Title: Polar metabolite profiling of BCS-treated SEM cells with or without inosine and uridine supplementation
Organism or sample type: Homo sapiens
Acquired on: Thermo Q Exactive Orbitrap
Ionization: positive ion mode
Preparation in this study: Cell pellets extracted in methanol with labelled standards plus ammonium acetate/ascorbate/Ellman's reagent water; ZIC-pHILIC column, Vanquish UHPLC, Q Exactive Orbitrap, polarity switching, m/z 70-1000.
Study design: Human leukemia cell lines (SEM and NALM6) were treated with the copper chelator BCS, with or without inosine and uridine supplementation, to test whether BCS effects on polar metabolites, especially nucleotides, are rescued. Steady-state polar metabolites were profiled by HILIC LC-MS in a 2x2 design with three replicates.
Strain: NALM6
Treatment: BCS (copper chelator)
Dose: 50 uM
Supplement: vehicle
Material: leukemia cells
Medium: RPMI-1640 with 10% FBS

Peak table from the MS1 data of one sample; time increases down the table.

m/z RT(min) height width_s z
413.789 3.61 2.0e5 8 -
337.031 3.61 1.6e5 15 -
629.384 3.61 1.1e5 7 -
169.061 3.61 9.0e4 16 -
172.060 3.63 6.8e5 23 -
445.726 3.63 1.9e5 18 -
308.097 3.63 1.2e5 18 -
155.045 3.64 3.5e5 24 -
240.152 3.64 1.4e5 26 -
200.164 3.64 1.3e5 9 -
815.633 3.64 1.2e5 14 -
328.109 3.64 1.2e5 21 -
86.060 3.66 1.2e5 8 -
81.045 3.66 9.9e4 13 -
290.123 3.68 1.3e5 9 -
807.572 3.68 1.3e5 10 -
111.055 3.70 3.2e5 20 -
210.134 3.70 2.3e5 22 -
197.092 3.70 1.3e5 14 -
512.986 3.70 1.2e5 10 -
166.093 3.70 1.2e5 8 -
844.434 3.72 3.0e5 76 1
90.108 3.72 2.7e5 13 -
281.099 3.72 2.6e5 14 -
594.030 3.72 2.3e5 24 -
157.097 3.72 1.5e5 24 -
142.086 3.72 9.0e4 10 -
150.112 3.74 7.3e5 25 -
83.060 3.74 5.5e5 7 -
162.076 3.74 5.4e5 37 -
239.175 3.74 1.4e5 28 -
147.092 3.74 1.1e5 9 -
217.140 3.76 1.4e5 31 -
305.303 3.76 1.1e5 8 -
719.540 3.76 1.0e5 9 -
90.218 3.76 1.0e5 16 -
123.080 3.76 8.7e4 16 -
400.304 3.76 7.7e4 5 -
150.027 3.78 1.8e5 16 -
413.952 3.78 1.7e5 5 -
